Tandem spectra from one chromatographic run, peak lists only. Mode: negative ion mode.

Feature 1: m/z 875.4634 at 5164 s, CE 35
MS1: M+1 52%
mz 859.7218 intens 12
mz 859.0029 intens 11
mz 855.5038 intens 7
mz 841.5529 intens 25
mz 832.6164 intens 11
mz 831.3547 intens 28
mz 830.5286 intens 100
mz 809.1926 intens 6
mz 792.9298 intens 30
mz 767.5301 intens 24
mz 762.6425 intens 22
mz 757.5649 intens 10
mz 739.7541 intens 7
mz 704.0586 intens 16
mz 621.2559 intens 18
mz 552.4236 intens 9
mz 487.2407 intens 9
mz 277.1843 intens 17

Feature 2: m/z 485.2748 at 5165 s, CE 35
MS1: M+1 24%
mz 471.5091 intens 40
mz 470.4024 intens 44
mz 469.4029 intens 94
mz 468.5359 intens 24
mz 454.3008 intens 31
mz 448.2635 intens 21
mz 439.9595 intens 48
mz 429.6597 intens 35
mz 422.6947 intens 36
mz 421.6923 intens 97
mz 407.2330 intens 31
mz 401.2612 intens 43
mz 385.9190 intens 26
mz 385.1701 intens 31
mz 383.4165 intens 14
mz 321.1656 intens 13
mz 280.1763 intens 100
mz 250.1304 intens 17

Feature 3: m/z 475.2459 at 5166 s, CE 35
mz 460.3108 intens 11
mz 459.5393 intens 19
mz 457.3845 intens 100
mz 456.0838 intens 11
mz 452.8498 intens 20
mz 438.8886 intens 17
mz 431.2698 intens 72
mz 429.1631 intens 72
mz 421.2662 intens 17
mz 416.1971 intens 20
mz 407.2237 intens 11
mz 403.3513 intens 26
mz 391.1681 intens 19
mz 350.2318 intens 12
mz 285.2007 intens 13
mz 265.1087 intens 15
mz 256.8658 intens 12
mz 205.9300 intens 13

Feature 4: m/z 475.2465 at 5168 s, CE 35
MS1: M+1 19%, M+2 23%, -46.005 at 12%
mz 460.0780 intens 60
mz 459.1075 intens 73
mz 457.5109 intens 58
mz 456.0800 intens 14
mz 446.5179 intens 18
mz 434.3307 intens 28
mz 431.0518 intens 63
mz 429.3181 intens 100
mz 389.1651 intens 20
mz 386.2539 intens 35
mz 343.1978 intens 19
mz 341.0798 intens 19
mz 329.1200 intens 12
mz 327.1718 intens 26
mz 277.2026 intens 13
mz 266.1638 intens 24
mz 233.2283 intens 26
mz 152.8146 intens 20

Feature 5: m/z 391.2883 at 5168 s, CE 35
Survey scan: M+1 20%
mz 374.3474 intens 5
mz 373.3594 intens 26
mz 347.1270 intens 2
mz 345.3067 intens 100
mz 344.7038 intens 5

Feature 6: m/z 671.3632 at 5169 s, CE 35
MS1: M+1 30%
mz 654.9615 intens 9
mz 637.1417 intens 10
mz 629.0887 intens 42
mz 627.0440 intens 19
mz 625.6157 intens 4
mz 589.0969 intens 6
mz 586.3300 intens 11
mz 583.7086 intens 4
mz 562.3471 intens 11
mz 553.4638 intens 7
mz 545.3738 intens 4
mz 513.1255 intens 100
mz 503.8029 intens 5
mz 486.3844 intens 5
mz 435.2648 intens 6
mz 413.3984 intens 4
mz 279.1957 intens 5
mz 277.3474 intens 76

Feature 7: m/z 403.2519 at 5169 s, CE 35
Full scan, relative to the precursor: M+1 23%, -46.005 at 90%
mz 387.3365 intens 27
mz 385.8586 intens 5
mz 385.2413 intens 100
mz 367.2678 intens 7
mz 358.4114 intens 17
mz 357.3076 intens 91
mz 349.4122 intens 10
mz 345.8510 intens 12
mz 343.3316 intens 5
mz 339.2752 intens 80
mz 333.3069 intens 5
mz 323.6885 intens 6
mz 317.1866 intens 6
mz 258.2455 intens 6
mz 227.1892 intens 6
mz 171.0753 intens 7
mz 152.9730 intens 74
mz 148.9706 intens 9

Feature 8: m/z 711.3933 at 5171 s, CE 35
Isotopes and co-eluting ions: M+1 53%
mz 693.8179 intens 12
mz 693.1995 intens 56
mz 675.5110 intens 4
mz 665.5170 intens 8
mz 664.7007 intens 7
mz 656.7126 intens 8
mz 651.8665 intens 4
mz 513.3481 intens 12
mz 502.4634 intens 8
mz 458.4832 intens 13
mz 451.4617 intens 6
mz 430.7645 intens 6
mz 407.4083 intens 8
mz 283.1464 intens 7
mz 279.2326 intens 8
mz 277.3109 intens 100
mz 252.9648 intens 10
mz 235.0616 intens 4

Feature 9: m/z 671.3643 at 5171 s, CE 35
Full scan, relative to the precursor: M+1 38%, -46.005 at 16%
mz 655.3959 intens 14
mz 636.9742 intens 5
mz 630.7016 intens 3
mz 629.2337 intens 53
mz 627.3256 intens 27
mz 611.3633 intens 5
mz 597.2193 intens 6
mz 595.1369 intens 7
mz 589.1401 intens 9
mz 585.6175 intens 5
mz 575.5629 intens 6
mz 513.1989 intens 100
mz 459.4048 intens 8
mz 298.1796 intens 5
mz 292.9192 intens 3
mz 279.2679 intens 8
mz 277.2501 intens 80
mz 253.1869 intens 3

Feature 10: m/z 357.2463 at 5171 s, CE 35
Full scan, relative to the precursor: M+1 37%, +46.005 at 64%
mz 341.2645 intens 13
mz 339.2486 intens 100
mz 323.2268 intens 11
mz 315.3397 intens 4
mz 299.2840 intens 4
mz 285.1784 intens 6
mz 243.0406 intens 3
mz 229.2397 intens 3
mz 215.1451 intens 4
mz 171.0894 intens 2

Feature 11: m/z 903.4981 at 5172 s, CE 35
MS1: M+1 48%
mz 899.1218 intens 32
mz 885.6561 intens 84
mz 884.9785 intens 49
mz 865.6309 intens 37
mz 856.9894 intens 79
mz 837.8049 intens 88
mz 835.5032 intens 45
mz 799.1238 intens 24
mz 777.4288 intens 30
mz 709.2123 intens 59
mz 689.2543 intens 18
mz 687.1143 intens 19
mz 616.0421 intens 45
mz 602.2416 intens 19
mz 561.4240 intens 45
mz 523.4901 intens 27
mz 518.6064 intens 81
mz 427.0894 intens 100

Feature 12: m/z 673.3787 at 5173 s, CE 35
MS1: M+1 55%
mz 655.4141 intens 10
mz 645.5173 intens 3
mz 637.3903 intens 6
mz 632.6258 intens 3
mz 629.1040 intens 37
mz 626.5550 intens 4
mz 613.2726 intens 4
mz 610.5213 intens 4
mz 542.9957 intens 3
mz 513.1949 intens 100
mz 512.5884 intens 6
mz 495.0769 intens 3
mz 481.2239 intens 4
mz 436.3843 intens 3
mz 435.2210 intens 3
mz 361.9771 intens 3
mz 253.1048 intens 6
mz 236.9869 intens 5

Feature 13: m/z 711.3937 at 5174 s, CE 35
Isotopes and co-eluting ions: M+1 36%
mz 693.3339 intens 29
mz 675.2573 intens 5
mz 665.3083 intens 5
mz 606.7090 intens 5
mz 587.9572 intens 3
mz 525.6666 intens 4
mz 513.4189 intens 3
mz 465.5516 intens 3
mz 463.4968 intens 4
mz 457.5410 intens 3
mz 451.3152 intens 5
mz 442.2838 intens 4
mz 433.2426 intens 6
mz 431.2508 intens 4
mz 415.4358 intens 5
mz 277.2717 intens 100
mz 253.0713 intens 14
mz 235.1431 intens 3

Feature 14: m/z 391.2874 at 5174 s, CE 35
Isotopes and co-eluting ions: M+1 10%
mz 373.4112 intens 27
mz 372.6792 intens 5
mz 363.2315 intens 2
mz 355.2882 intens 2
mz 347.0755 intens 2
mz 345.1701 intens 100
mz 337.1451 intens 2
mz 327.3801 intens 8

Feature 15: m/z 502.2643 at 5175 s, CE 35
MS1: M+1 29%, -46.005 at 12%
mz 474.5763 intens 35
mz 466.3343 intens 50
mz 459.5246 intens 31
mz 457.2327 intens 69
mz 456.2932 intens 44
mz 455.4109 intens 35
mz 449.3045 intens 23
mz 448.2310 intens 42
mz 444.8849 intens 51
mz 440.2742 intens 25
mz 435.3004 intens 24
mz 431.1256 intens 23
mz 430.5020 intens 100
mz 414.2464 intens 59
mz 405.4394 intens 31
mz 368.3254 intens 49
mz 355.2565 intens 24
mz 305.3060 intens 30

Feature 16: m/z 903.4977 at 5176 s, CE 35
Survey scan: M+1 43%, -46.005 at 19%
mz 867.6719 intens 19
mz 866.6749 intens 23
mz 859.5058 intens 27
mz 857.0429 intens 27
mz 839.2206 intens 19
mz 819.1235 intens 44
mz 791.5431 intens 34
mz 778.9966 intens 33
mz 748.2994 intens 22
mz 746.4542 intens 31
mz 739.4940 intens 31
mz 703.5231 intens 27
mz 701.6055 intens 100
mz 647.6824 intens 28
mz 622.9345 intens 15
mz 590.3476 intens 27
mz 537.5067 intens 16
mz 488.4518 intens 15

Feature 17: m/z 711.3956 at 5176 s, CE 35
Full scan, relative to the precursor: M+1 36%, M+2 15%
mz 697.7108 intens 4
mz 693.4417 intens 43
mz 665.3879 intens 11
mz 664.4983 intens 5
mz 654.8690 intens 4
mz 513.2410 intens 9
mz 467.7333 intens 6
mz 451.3301 intens 8
mz 433.4421 intens 8
mz 432.1012 intens 3
mz 430.9465 intens 6
mz 415.3491 intens 5
mz 346.3281 intens 5
mz 327.2665 intens 3
mz 277.2356 intens 100
mz 253.0125 intens 5
mz 235.0843 intens 3
mz 228.2204 intens 4

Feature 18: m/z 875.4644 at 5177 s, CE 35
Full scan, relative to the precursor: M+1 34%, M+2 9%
mz 859.2741 intens 11
mz 858.1974 intens 17
mz 857.2336 intens 22
mz 840.2069 intens 8
mz 830.1570 intens 100
mz 828.8134 intens 22
mz 800.6235 intens 8
mz 798.6551 intens 7
mz 786.2878 intens 8
mz 768.5687 intens 17
mz 761.6927 intens 15
mz 755.5684 intens 9
mz 742.4431 intens 8
mz 720.3312 intens 13
mz 713.7440 intens 9
mz 702.4395 intens 7
mz 527.4922 intens 9
mz 314.1978 intens 14

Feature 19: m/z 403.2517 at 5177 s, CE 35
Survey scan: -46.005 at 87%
mz 387.2694 intens 34
mz 384.8648 intens 24
mz 383.0014 intens 10
mz 375.3194 intens 4
mz 369.4038 intens 7
mz 367.3781 intens 11
mz 359.1816 intens 15
mz 357.1658 intens 100
mz 341.3483 intens 21
mz 339.3963 intens 60
mz 338.6620 intens 7
mz 321.3911 intens 5
mz 290.9748 intens 3
mz 263.1773 intens 8
mz 190.9946 intens 5
mz 171.1812 intens 11
mz 152.8743 intens 52
mz 150.8783 intens 6

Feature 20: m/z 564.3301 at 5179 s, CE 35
mz 546.0151 intens 2
mz 504.3995 intens 100
mz 432.3277 intens 5
mz 431.3856 intens 2
mz 271.1021 intens 4
mz 270.1571 intens 17

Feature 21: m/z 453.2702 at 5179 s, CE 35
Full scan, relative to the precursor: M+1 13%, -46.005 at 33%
mz 435.1052 intens 5
mz 407.3505 intens 100

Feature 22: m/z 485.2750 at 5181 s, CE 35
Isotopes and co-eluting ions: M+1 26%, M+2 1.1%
mz 470.5092 intens 100
mz 469.4536 intens 100
mz 467.8242 intens 14
mz 467.0779 intens 42
mz 454.8167 intens 12
mz 449.2474 intens 20
mz 441.3360 intens 19
mz 438.8720 intens 20
mz 430.2452 intens 13
mz 429.3073 intens 41
mz 425.2677 intens 19
mz 423.4776 intens 20
mz 422.6525 intens 17
mz 421.4503 intens 34
mz 395.3394 intens 12
mz 337.3408 intens 12
mz 329.0975 intens 16
mz 280.2301 intens 35

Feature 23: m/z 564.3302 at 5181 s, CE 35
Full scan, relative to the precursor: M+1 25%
mz 546.4026 intens 3
mz 504.4398 intens 100
mz 432.2154 intens 3
mz 270.1556 intens 17
mz 269.1542 intens 14

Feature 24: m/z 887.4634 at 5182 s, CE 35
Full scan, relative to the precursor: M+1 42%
mz 874.8589 intens 27
mz 869.2088 intens 100
mz 855.3401 intens 57
mz 843.0809 intens 89
mz 841.3975 intens 84
mz 826.4226 intens 22
mz 802.8685 intens 27
mz 794.9202 intens 24
mz 783.3196 intens 27
mz 749.6301 intens 27
mz 707.4052 intens 67
mz 641.6948 intens 48
mz 625.1046 intens 44
mz 616.7621 intens 68
mz 607.2916 intens 24
mz 575.5853 intens 28
mz 331.6726 intens 47
mz 294.2019 intens 26

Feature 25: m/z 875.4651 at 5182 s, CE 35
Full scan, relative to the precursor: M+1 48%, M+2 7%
mz 858.6696 intens 50
mz 857.6258 intens 73
mz 856.6039 intens 50
mz 838.9918 intens 23
mz 828.9545 intens 48
mz 814.7391 intens 28
mz 811.5435 intens 33
mz 792.4631 intens 56
mz 776.3815 intens 61
mz 769.7712 intens 24
mz 759.9745 intens 49
mz 697.2536 intens 22
mz 693.5141 intens 22
mz 551.0564 intens 83
mz 545.3593 intens 100
mz 528.3925 intens 52
mz 388.1777 intens 21
mz 354.9649 intens 37

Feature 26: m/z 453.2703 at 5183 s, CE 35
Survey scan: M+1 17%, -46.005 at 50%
mz 435.1304 intens 7
mz 407.3123 intens 100
mz 255.3101 intens 5

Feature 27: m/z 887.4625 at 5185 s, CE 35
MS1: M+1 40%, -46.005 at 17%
mz 869.6992 intens 48
mz 851.5308 intens 18
mz 841.9641 intens 14
mz 841.0096 intens 100
mz 831.4377 intens 23
mz 812.9041 intens 31
mz 779.3495 intens 11
mz 761.6445 intens 16
mz 754.8447 intens 18
mz 743.3307 intens 18
mz 729.6534 intens 27
mz 707.6506 intens 14
mz 693.2298 intens 12
mz 666.1615 intens 12
mz 624.8729 intens 21
mz 454.3515 intens 14
mz 451.1884 intens 23
mz 441.2979 intens 10

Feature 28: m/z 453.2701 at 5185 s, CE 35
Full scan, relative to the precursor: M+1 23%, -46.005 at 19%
mz 435.2294 intens 3
mz 407.3553 intens 100

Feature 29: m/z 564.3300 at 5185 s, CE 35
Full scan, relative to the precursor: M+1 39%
mz 547.2531 intens 2
mz 545.9340 intens 7
mz 527.9968 intens 2
mz 518.0036 intens 3
mz 504.3573 intens 100
mz 431.7343 intens 4
mz 270.1748 intens 14
mz 269.1018 intens 16

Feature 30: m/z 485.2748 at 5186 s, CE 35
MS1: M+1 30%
mz 470.3973 intens 34
mz 469.3136 intens 100
mz 467.2261 intens 24
mz 454.1464 intens 11
mz 449.2216 intens 10
mz 441.4139 intens 44
mz 439.4900 intens 14
mz 438.7259 intens 55
mz 430.2935 intens 11
mz 429.3792 intens 33
mz 428.2554 intens 22
mz 422.3710 intens 11
mz 414.2292 intens 9
mz 413.4388 intens 9
mz 400.9616 intens 16
mz 399.4612 intens 9
mz 280.1357 intens 40
mz 249.2272 intens 18

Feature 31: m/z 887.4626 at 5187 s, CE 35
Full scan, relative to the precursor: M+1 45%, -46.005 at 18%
mz 869.6498 intens 21
mz 861.9836 intens 16
mz 860.1446 intens 22
mz 849.0666 intens 16
mz 843.8787 intens 100
mz 842.4818 intens 79
mz 828.6485 intens 90
mz 820.2949 intens 16
mz 817.6193 intens 47
mz 781.1079 intens 44
mz 747.6192 intens 18
mz 712.3505 intens 29
mz 693.4777 intens 22
mz 659.7474 intens 28
mz 621.1594 intens 23
mz 607.1396 intens 89
mz 402.1256 intens 43
mz 375.9006 intens 21

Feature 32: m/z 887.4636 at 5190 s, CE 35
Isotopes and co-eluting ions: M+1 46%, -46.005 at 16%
mz 874.6556 intens 24
mz 870.8234 intens 41
mz 865.3705 intens 44
mz 852.9257 intens 67
mz 844.5643 intens 20
mz 842.4174 intens 76
mz 841.5687 intens 38
mz 825.0116 intens 51
mz 807.0811 intens 35
mz 804.7383 intens 85
mz 804.0962 intens 28
mz 793.5851 intens 100
mz 694.0021 intens 57
mz 558.0316 intens 25
mz 478.2552 intens 53
mz 461.0829 intens 57
mz 431.8743 intens 40
mz 404.0820 intens 39

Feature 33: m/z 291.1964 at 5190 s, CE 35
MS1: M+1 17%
mz 275.2688 intens 5
mz 273.1786 intens 93
mz 271.0746 intens 4
mz 263.3031 intens 7
mz 247.2416 intens 49
mz 229.1416 intens 6
mz 223.2769 intens 4
mz 219.1377 intens 3
mz 209.1615 intens 20
mz 205.2539 intens 4
mz 197.0190 intens 26
mz 193.0955 intens 7
mz 185.0460 intens 100
mz 177.1346 intens 4
mz 171.1673 intens 12
mz 163.0390 intens 4
mz 141.0160 intens 5
mz 125.0170 intens 10

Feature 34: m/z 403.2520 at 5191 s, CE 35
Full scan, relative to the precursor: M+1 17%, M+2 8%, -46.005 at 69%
mz 389.0784 intens 5
mz 387.3899 intens 20
mz 385.4279 intens 57
mz 384.7384 intens 16
mz 383.3908 intens 5
mz 375.3836 intens 15
mz 372.2238 intens 3
mz 367.1054 intens 10
mz 359.3617 intens 16
mz 357.1566 intens 94
mz 341.4146 intens 10
mz 339.3507 intens 100
mz 323.8322 intens 4
mz 310.9272 intens 5
mz 171.0514 intens 9
mz 153.8178 intens 3
mz 152.9016 intens 36
mz 150.9891 intens 6

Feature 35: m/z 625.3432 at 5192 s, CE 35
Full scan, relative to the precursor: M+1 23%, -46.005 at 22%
mz 607.4984 intens 23
mz 593.5165 intens 48
mz 591.2574 intens 9
mz 579.3102 intens 100
mz 567.6207 intens 10
mz 565.0871 intens 11
mz 563.4299 intens 7
mz 552.1555 intens 22
mz 547.5222 intens 17
mz 539.2310 intens 15
mz 538.3629 intens 32
mz 507.4629 intens 6
mz 506.4831 intens 18
mz 479.3439 intens 7
mz 382.7097 intens 9
mz 369.3008 intens 8
mz 327.3772 intens 10
mz 320.2609 intens 9

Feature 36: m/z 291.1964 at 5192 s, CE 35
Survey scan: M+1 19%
mz 275.2291 intens 5
mz 273.2238 intens 86
mz 271.2243 intens 5
mz 247.2541 intens 44
mz 233.1176 intens 3
mz 229.2283 intens 4
mz 218.9690 intens 6
mz 216.8355 intens 4
mz 213.1705 intens 5
mz 209.1200 intens 9
mz 197.1684 intens 10
mz 193.2344 intens 15
mz 185.0876 intens 100
mz 171.1921 intens 16
mz 165.0447 intens 4
mz 147.1879 intens 6
mz 127.0489 intens 4
mz 125.0813 intens 6

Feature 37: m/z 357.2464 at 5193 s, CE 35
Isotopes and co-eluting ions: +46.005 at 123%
mz 341.3786 intens 11
mz 340.7652 intens 2
mz 339.2703 intens 100
mz 323.3792 intens 9
mz 312.8160 intens 2
mz 285.2289 intens 6
mz 271.2794 intens 5
mz 259.2688 intens 2
mz 257.1885 intens 6
mz 245.1491 intens 2
mz 243.2487 intens 3
mz 229.2057 intens 3
mz 227.0273 intens 3
mz 215.2391 intens 2
mz 201.1283 intens 3
mz 187.1067 intens 3
mz 185.1664 intens 3
mz 172.9973 intens 2

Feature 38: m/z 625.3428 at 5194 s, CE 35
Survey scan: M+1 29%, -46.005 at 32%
mz 610.4595 intens 11
mz 607.1636 intens 59
mz 593.3621 intens 77
mz 581.4949 intens 11
mz 579.2230 intens 100
mz 565.2878 intens 11
mz 549.3510 intens 28
mz 539.2168 intens 62
mz 538.3796 intens 76
mz 520.3091 intens 9
mz 506.3335 intens 28
mz 483.4011 intens 17
mz 479.4786 intens 11
mz 474.3816 intens 7
mz 428.4350 intens 8
mz 273.8370 intens 11
mz 260.1290 intens 14
mz 247.0155 intens 9

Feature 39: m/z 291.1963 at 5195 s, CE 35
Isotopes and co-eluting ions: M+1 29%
mz 275.1202 intens 6
mz 273.2170 intens 77
mz 263.1972 intens 4
mz 255.2798 intens 3
mz 247.1550 intens 34
mz 231.2058 intens 3
mz 223.2531 intens 4
mz 219.0983 intens 3
mz 213.1218 intens 3
mz 211.1518 intens 4
mz 209.1245 intens 13
mz 199.1155 intens 6
mz 197.1949 intens 23
mz 193.1916 intens 5
mz 185.0887 intens 100
mz 171.1423 intens 12
mz 127.0513 intens 3
mz 125.1393 intens 6

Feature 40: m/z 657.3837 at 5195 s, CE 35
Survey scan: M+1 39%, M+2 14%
mz 611.1811 intens 6
mz 559.3457 intens 3
mz 543.5566 intens 3
mz 464.9169 intens 2
mz 423.3477 intens 100
mz 405.3286 intens 19
mz 261.1531 intens 3
mz 253.0169 intens 2
mz 251.2228 intens 15
mz 187.1347 intens 6

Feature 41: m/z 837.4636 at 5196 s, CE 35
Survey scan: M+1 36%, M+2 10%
mz 820.1136 intens 18
mz 819.3658 intens 96
mz 816.6344 intens 7
mz 805.2911 intens 26
mz 800.6406 intens 15
mz 791.6129 intens 45
mz 790.9059 intens 100
mz 764.3954 intens 8
mz 753.6255 intens 19
mz 723.6697 intens 8
mz 721.3348 intens 31
mz 697.4710 intens 32
mz 687.4962 intens 11
mz 679.1158 intens 15
mz 645.2204 intens 27
mz 623.7823 intens 19
mz 539.2601 intens 5
mz 266.9438 intens 6

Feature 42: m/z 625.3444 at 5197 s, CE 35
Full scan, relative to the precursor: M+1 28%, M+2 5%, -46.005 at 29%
mz 607.8727 intens 11
mz 607.1697 intens 26
mz 593.2885 intens 44
mz 581.6016 intens 18
mz 579.5754 intens 64
mz 578.9543 intens 100
mz 565.6558 intens 8
mz 539.5626 intens 26
mz 538.1666 intens 14
mz 520.1203 intens 7
mz 487.3293 intens 8
mz 441.3160 intens 8
mz 395.7041 intens 8
mz 359.0666 intens 7
mz 341.3638 intens 8
mz 255.0999 intens 16
mz 212.1002 intens 12
mz 204.9683 intens 7

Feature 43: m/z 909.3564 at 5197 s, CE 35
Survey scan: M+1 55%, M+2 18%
mz 891.3552 intens 100
mz 890.3968 intens 23
mz 885.9618 intens 40
mz 864.5831 intens 79
mz 852.6735 intens 35
mz 849.4683 intens 66
mz 848.7371 intens 27
mz 845.0653 intens 44
mz 837.7003 intens 29
mz 825.0065 intens 95
mz 816.5915 intens 25
mz 794.2555 intens 34
mz 779.2468 intens 55
mz 728.4954 intens 55
mz 690.1185 intens 32
mz 591.3672 intens 32
mz 562.1821 intens 55
mz 484.8270 intens 23

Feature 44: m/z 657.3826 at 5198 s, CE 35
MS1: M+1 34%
mz 641.2922 intens 7
mz 639.4083 intens 11
mz 619.3362 intens 5
mz 613.4066 intens 7
mz 611.1908 intens 13
mz 555.5447 intens 3
mz 537.3865 intens 7
mz 531.3148 intens 3
mz 455.3428 intens 2
mz 449.2103 intens 2
mz 423.3995 intens 100
mz 409.3365 intens 2
mz 405.2883 intens 18
mz 284.9468 intens 3
mz 261.0000 intens 3
mz 253.2321 intens 4
mz 251.2029 intens 3
mz 186.9470 intens 8

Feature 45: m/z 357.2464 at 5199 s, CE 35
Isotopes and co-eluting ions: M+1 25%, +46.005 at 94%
mz 341.3584 intens 15
mz 339.3739 intens 100
mz 329.4029 intens 3
mz 323.3900 intens 8
mz 313.3082 intens 4
mz 311.0942 intens 6
mz 297.3591 intens 4
mz 285.2305 intens 5
mz 271.2754 intens 3
mz 257.1613 intens 4
mz 255.1965 intens 3
mz 243.1493 intens 4
mz 229.1661 intens 3
mz 215.1522 intens 4
mz 201.1886 intens 3
mz 185.1905 intens 5
mz 159.1684 intens 2

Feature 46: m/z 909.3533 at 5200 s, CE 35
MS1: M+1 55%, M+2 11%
mz 892.3605 intens 88
mz 891.4653 intens 64
mz 890.8062 intens 88
mz 865.4168 intens 83
mz 861.7637 intens 61
mz 845.1557 intens 46
mz 824.8447 intens 45
mz 817.4404 intens 85
mz 793.5787 intens 28
mz 788.6280 intens 79
mz 729.4412 intens 28
mz 728.4154 intens 51
mz 676.0363 intens 46
mz 461.4226 intens 100
mz 447.4646 intens 60
mz 411.1766 intens 84
mz 329.3372 intens 43
mz 270.2849 intens 87

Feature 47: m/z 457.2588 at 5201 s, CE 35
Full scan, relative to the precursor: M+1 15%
mz 450.9060 intens 2
mz 439.4482 intens 16
mz 421.3219 intens 2
mz 413.4897 intens 11
mz 411.0674 intens 16
mz 395.4656 intens 3
mz 393.1469 intens 6
mz 388.0045 intens 3
mz 372.9411 intens 4
mz 371.3693 intens 5
mz 311.3662 intens 19
mz 293.3156 intens 2
mz 277.3078 intens 4
mz 162.9729 intens 7
mz 145.0618 intens 100

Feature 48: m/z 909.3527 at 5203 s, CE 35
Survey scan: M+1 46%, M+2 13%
mz 891.4531 intens 100
mz 887.0887 intens 27
mz 879.5496 intens 29
mz 862.1807 intens 53
mz 849.6049 intens 20
mz 825.3923 intens 36
mz 823.1140 intens 46
mz 808.4950 intens 35
mz 804.9501 intens 24
mz 767.0539 intens 78
mz 766.0853 intens 50
mz 761.9627 intens 51
mz 719.8500 intens 23
mz 715.7614 intens 32
mz 711.1322 intens 18
mz 563.1914 intens 18
mz 519.2440 intens 19
mz 433.4641 intens 42

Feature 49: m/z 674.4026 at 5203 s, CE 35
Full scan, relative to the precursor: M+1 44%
mz 666.2007 intens 6
mz 656.4211 intens 6
mz 645.2235 intens 4
mz 630.0314 intens 5
mz 628.6208 intens 6
mz 608.2263 intens 2
mz 606.5660 intens 2
mz 538.4368 intens 2
mz 536.2668 intens 3
mz 512.6167 intens 2
mz 476.3931 intens 40
mz 412.2765 intens 2
mz 215.1788 intens 100
mz 195.1362 intens 5

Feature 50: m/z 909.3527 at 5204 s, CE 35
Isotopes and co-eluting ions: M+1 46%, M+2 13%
mz 892.3943 intens 67
mz 874.0273 intens 100
mz 866.4409 intens 20
mz 835.6918 intens 39
mz 826.0076 intens 90
mz 823.1457 intens 37
mz 787.4284 intens 53
mz 779.6871 intens 38
mz 708.4628 intens 17
mz 698.6802 intens 18
mz 642.5523 intens 22
mz 641.4772 intens 62
mz 631.3961 intens 21
mz 584.4174 intens 39
mz 392.2573 intens 32
mz 269.1030 intens 12

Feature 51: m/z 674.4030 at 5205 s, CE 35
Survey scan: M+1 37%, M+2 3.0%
mz 656.0206 intens 5
mz 630.1172 intens 3
mz 588.7413 intens 2
mz 476.4314 intens 52
mz 458.3335 intens 3
mz 412.3631 intens 6
mz 394.2592 intens 4
mz 215.1714 intens 100

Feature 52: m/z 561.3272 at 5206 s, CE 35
mz 543.4382 intens 9
mz 517.6805 intens 3
mz 515.1290 intens 100
mz 498.3807 intens 3
mz 489.0695 intens 2
mz 457.2917 intens 7
mz 445.3367 intens 3
mz 279.2800 intens 72

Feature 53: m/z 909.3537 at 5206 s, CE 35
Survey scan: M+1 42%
mz 892.5815 intens 79
mz 891.7833 intens 27
mz 879.0961 intens 100
mz 877.4976 intens 23
mz 874.6216 intens 36
mz 867.1357 intens 23
mz 863.9935 intens 13
mz 847.3301 intens 17
mz 842.7133 intens 19
mz 831.3309 intens 26
mz 824.2210 intens 21
mz 818.3532 intens 57
mz 810.3686 intens 15
mz 641.4161 intens 21
mz 592.5886 intens 15
mz 587.6557 intens 25
mz 570.5265 intens 29
mz 371.2017 intens 22

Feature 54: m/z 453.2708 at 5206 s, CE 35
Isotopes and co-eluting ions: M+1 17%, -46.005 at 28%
mz 435.2578 intens 3
mz 407.3559 intens 100

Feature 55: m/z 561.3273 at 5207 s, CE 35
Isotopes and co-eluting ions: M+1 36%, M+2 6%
mz 543.8408 intens 2
mz 515.0361 intens 100
mz 501.3882 intens 2
mz 485.2366 intens 3
mz 478.1470 intens 2
mz 471.1273 intens 2
mz 279.2692 intens 54
mz 253.1481 intens 4
mz 241.0262 intens 2

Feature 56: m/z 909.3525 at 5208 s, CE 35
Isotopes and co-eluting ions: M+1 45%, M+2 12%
mz 892.2979 intens 15
mz 891.6702 intens 45
mz 883.8063 intens 21
mz 865.6525 intens 100
mz 852.1717 intens 10
mz 840.8427 intens 32
mz 837.5765 intens 25
mz 815.0972 intens 77
mz 725.5891 intens 29
mz 709.5107 intens 23
mz 671.2787 intens 7
mz 639.5777 intens 35
mz 625.1939 intens 89
mz 612.3249 intens 44
mz 607.4338 intens 16
mz 545.3243 intens 9
mz 390.3430 intens 14
mz 366.4377 intens 13

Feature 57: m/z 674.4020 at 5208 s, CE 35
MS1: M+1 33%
mz 657.4412 intens 13
mz 656.3765 intens 4
mz 607.7098 intens 3
mz 591.9172 intens 4
mz 587.3890 intens 5
mz 477.3592 intens 26
mz 476.4011 intens 25
mz 458.7233 intens 2
mz 455.1931 intens 4
mz 412.1680 intens 4
mz 400.8962 intens 2
mz 394.3783 intens 3
mz 280.2742 intens 51
mz 279.2884 intens 100
mz 216.0851 intens 43
mz 215.2098 intens 86
mz 197.2246 intens 4

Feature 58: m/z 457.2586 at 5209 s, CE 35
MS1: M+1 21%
mz 451.1636 intens 4
mz 442.4608 intens 4
mz 439.3308 intens 21
mz 429.4187 intens 2
mz 413.4045 intens 26
mz 411.2497 intens 11
mz 397.3486 intens 3
mz 393.0928 intens 5
mz 367.2972 intens 4
mz 163.0486 intens 7
mz 159.1556 intens 2
mz 144.9418 intens 100

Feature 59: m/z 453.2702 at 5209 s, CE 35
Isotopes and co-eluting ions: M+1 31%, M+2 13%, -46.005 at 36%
mz 435.0075 intens 5
mz 407.3409 intens 100

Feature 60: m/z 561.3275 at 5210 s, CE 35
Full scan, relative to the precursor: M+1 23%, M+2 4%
mz 543.3570 intens 2
mz 517.2459 intens 5
mz 515.3189 intens 100
mz 514.6544 intens 20
mz 252.8792 intens 10

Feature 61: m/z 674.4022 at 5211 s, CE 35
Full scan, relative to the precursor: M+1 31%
mz 658.1029 intens 3
mz 657.4164 intens 8
mz 656.3854 intens 3
mz 649.1035 intens 4
mz 639.4676 intens 3
mz 630.9672 intens 3
mz 629.1631 intens 5
mz 477.4531 intens 9
mz 476.3096 intens 31
mz 459.3907 intens 3
mz 413.3373 intens 3
mz 412.2426 intens 6
mz 389.2657 intens 2
mz 280.3278 intens 46
mz 279.2370 intens 84
mz 233.0549 intens 4
mz 216.1371 intens 17
mz 215.1476 intens 100

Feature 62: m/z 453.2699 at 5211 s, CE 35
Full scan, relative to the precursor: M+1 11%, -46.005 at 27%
mz 435.0833 intens 5
mz 407.3374 intens 100

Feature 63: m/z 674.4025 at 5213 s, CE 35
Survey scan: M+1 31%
mz 657.5618 intens 6
mz 643.2416 intens 5
mz 639.4679 intens 4
mz 629.5636 intens 8
mz 625.5262 intens 2
mz 612.4108 intens 2
mz 611.4159 intens 2
mz 530.4433 intens 3
mz 505.3861 intens 2
mz 481.7142 intens 2
mz 477.4358 intens 23
mz 476.3749 intens 16
mz 459.4521 intens 2
mz 310.2291 intens 3
mz 279.2656 intens 93
mz 271.0800 intens 3
mz 216.1138 intens 32
mz 215.1040 intens 100

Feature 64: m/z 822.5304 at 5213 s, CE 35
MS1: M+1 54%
mz 804.8671 intens 4
mz 786.2182 intens 3
mz 762.4537 intens 100
mz 594.3912 intens 2

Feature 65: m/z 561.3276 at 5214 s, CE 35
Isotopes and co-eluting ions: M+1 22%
mz 534.4920 intens 5
mz 518.7119 intens 3
mz 516.2073 intens 83
mz 478.3641 intens 15
mz 431.2407 intens 20
mz 280.3082 intens 29
mz 279.2561 intens 20
mz 269.1345 intens 100
mz 224.9890 intens 5

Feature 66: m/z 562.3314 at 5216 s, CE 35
mz 545.2109 intens 5
mz 543.4236 intens 3
mz 539.8412 intens 5
mz 527.3342 intens 5
mz 526.5275 intens 3
mz 518.5407 intens 6
mz 516.1694 intens 49
mz 502.7123 intens 2
mz 478.4750 intens 10
mz 477.8141 intens 4
mz 443.2791 intens 4
mz 431.2604 intens 17
mz 309.6830 intens 2
mz 280.2625 intens 17
mz 269.1721 intens 100
mz 210.1747 intens 2

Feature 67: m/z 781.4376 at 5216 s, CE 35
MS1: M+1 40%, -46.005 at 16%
mz 763.7715 intens 48
mz 763.0706 intens 48
mz 749.4667 intens 12
mz 737.3632 intens 100
mz 735.8137 intens 20
mz 735.0735 intens 34
mz 693.3929 intens 20
mz 664.6203 intens 16
mz 616.8882 intens 42
mz 607.2210 intens 24
mz 544.0771 intens 25
mz 531.6395 intens 18
mz 503.4355 intens 20
mz 495.7417 intens 23
mz 467.2115 intens 22
mz 459.4870 intens 11
mz 330.9822 intens 10
mz 311.2503 intens 33

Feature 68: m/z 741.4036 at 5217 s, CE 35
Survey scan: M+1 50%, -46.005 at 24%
mz 723.5130 intens 63
mz 713.3182 intens 26
mz 695.3401 intens 100
mz 687.4584 intens 18
mz 681.2217 intens 24
mz 657.2255 intens 18
mz 634.5952 intens 24
mz 587.4368 intens 19
mz 547.0885 intens 45
mz 543.5182 intens 18
mz 505.4662 intens 60
mz 504.3789 intens 17
mz 458.5494 intens 18
mz 388.1146 intens 17
mz 354.1730 intens 20
mz 311.3743 intens 21
mz 292.9292 intens 37
mz 277.1025 intens 21

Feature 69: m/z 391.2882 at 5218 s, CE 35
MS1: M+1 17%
mz 375.3969 intens 2
mz 373.1653 intens 22
mz 346.8825 intens 3
mz 345.1762 intens 100
mz 327.3245 intens 8

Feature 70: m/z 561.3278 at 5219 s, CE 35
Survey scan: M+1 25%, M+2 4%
mz 544.3984 intens 3
mz 522.0262 intens 3
mz 517.8275 intens 4
mz 516.2050 intens 63
mz 515.5125 intens 8
mz 502.3771 intens 4
mz 498.3748 intens 2
mz 478.3846 intens 10
mz 443.3083 intens 3
mz 431.2257 intens 15
mz 369.9786 intens 4
mz 334.2639 intens 3
mz 280.3007 intens 34
mz 268.9815 intens 100
mz 263.1934 intens 3
mz 253.0724 intens 3
mz 207.0527 intens 2

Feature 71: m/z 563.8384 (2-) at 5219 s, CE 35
mz 547.2453 intens 3
mz 546.2612 intens 3
mz 545.2452 intens 4
mz 537.6288 intens 3
mz 528.5812 intens 3
mz 520.3676 intens 5
mz 518.2709 intens 2
mz 504.4406 intens 100
mz 479.8753 intens 2
mz 444.2490 intens 3
mz 432.2993 intens 6
mz 394.4597 intens 2
mz 387.3314 intens 3
mz 372.5537 intens 2
mz 270.1362 intens 22
mz 269.0924 intens 17

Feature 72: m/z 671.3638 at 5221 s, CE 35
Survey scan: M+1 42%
mz 653.2814 intens 26
mz 649.9495 intens 22
mz 639.7799 intens 14
mz 627.0142 intens 27
mz 625.2789 intens 50
mz 615.8267 intens 16
mz 611.3030 intens 49
mz 543.3253 intens 33
mz 472.6526 intens 16
mz 439.3901 intens 27
mz 409.0841 intens 14
mz 390.8314 intens 18
mz 377.1855 intens 42
mz 369.2935 intens 15
mz 343.2556 intens 82
mz 341.3820 intens 23
mz 279.3140 intens 60
mz 249.3029 intens 100

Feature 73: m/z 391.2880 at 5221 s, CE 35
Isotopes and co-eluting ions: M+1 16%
mz 373.3025 intens 25
mz 347.3881 intens 3
mz 345.2088 intens 100
mz 337.1169 intens 3
mz 327.3345 intens 8

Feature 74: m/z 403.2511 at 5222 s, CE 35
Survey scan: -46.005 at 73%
mz 387.8964 intens 14
mz 387.2177 intens 98
mz 385.1543 intens 100
mz 371.3003 intens 9
mz 369.3599 intens 19
mz 359.4132 intens 33
mz 357.6765 intens 7
mz 357.0225 intens 93
mz 355.1912 intens 11
mz 341.3311 intens 22
mz 339.3533 intens 63
mz 313.3877 intens 22
mz 290.3337 intens 17
mz 241.2906 intens 6
mz 206.2241 intens 13
mz 170.8105 intens 10
mz 152.9755 intens 27
mz 149.0773 intens 19

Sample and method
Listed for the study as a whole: Petroselinum crispum, blank sample
Mass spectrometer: LTQ-FT (Thermo Fisher Scientific)
Run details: tissue: shoot; treatment: cultivation shelf grown; organism: Petroselinum crispum; cultivar: Paramount
Title: LC-MS analysis of parsley
